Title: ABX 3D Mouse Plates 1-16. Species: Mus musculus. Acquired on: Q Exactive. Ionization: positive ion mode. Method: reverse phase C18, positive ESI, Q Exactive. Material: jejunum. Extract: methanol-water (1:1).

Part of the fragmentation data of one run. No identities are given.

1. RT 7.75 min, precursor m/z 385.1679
33-100%: 174.990 189.006 385.168 | 8-33%: 131.000 140.985 143.001 155.000 157.016 167.000 169.016 170.995 177.021 181.016 183.032 185.011 186.990 190.999 193.016 195.031 197.011 201.005 203.021 205.016 207.032 209.011 211.027 215.020 223.027 233.084 235.027 237.042 271.099 | 0-8%: 165.021 199.027 217.053 263.058

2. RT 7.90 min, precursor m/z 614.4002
33-100%: 334.159 | 8-33%: 55.935 151.977 275.074 277.089 278.097 295.101 332.144 335.164 | 0-8%: 72.937 90.948 129.971 131.987 155.987 165.972 170.003 173.998 179.987 182.003 183.982 224.050 229.069 236.049 237.058 238.066 255.068 256.076 264.082 289.089 291.104 292.109 330.129

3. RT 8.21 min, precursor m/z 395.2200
33-100%: 116.972 173.011 174.990 177.006 189.006 313.167 331.178 349.190 | 8-33%: 116.985 131.000 143.001 145.016 157.016 158.995 167.037 170.996 181.052 185.011 187.027 191.022 195.068 199.027 203.021 209.084 217.037 367.201 | 0-8%: 140.001 159.031 162.989 169.052 171.032 185.048 201.042 213.043 229.074 332.181

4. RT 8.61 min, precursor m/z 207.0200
33-100%: 115.964 133.975 | 8-33%: 184.002 | 0-8%: 116.972 156.991 165.114 165.991

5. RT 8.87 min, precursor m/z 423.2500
33-100%: 173.011 174.990 177.006 189.006 341.199 359.210 | 8-33%: 113.000 116.972 116.984 131.001 143.000 145.016 153.021 157.017 158.996 167.038 169.026 170.995 171.032 181.053 183.042 185.012 187.027 191.021 195.068 199.026 203.022 377.220 | 0-8%: 86.895 95.086 155.010 165.091 185.049 217.037 234.856 262.821

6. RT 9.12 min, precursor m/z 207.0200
33-100%: 115.964 133.975 | 8-33%: 184.002 | 0-8%: 116.972 148.087 156.991 165.114 165.991

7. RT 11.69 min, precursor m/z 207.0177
33-100%: 115.964 133.975 | 8-33%: 165.114 | 0-8%: 116.972 124.087 148.087 156.991 165.991 184.002

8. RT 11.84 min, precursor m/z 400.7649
33-100%: 184.074 | 8-33%: 86.097 260.885 270.870 293.154 | 0-8%: 65.037 107.092 305.802 380.827
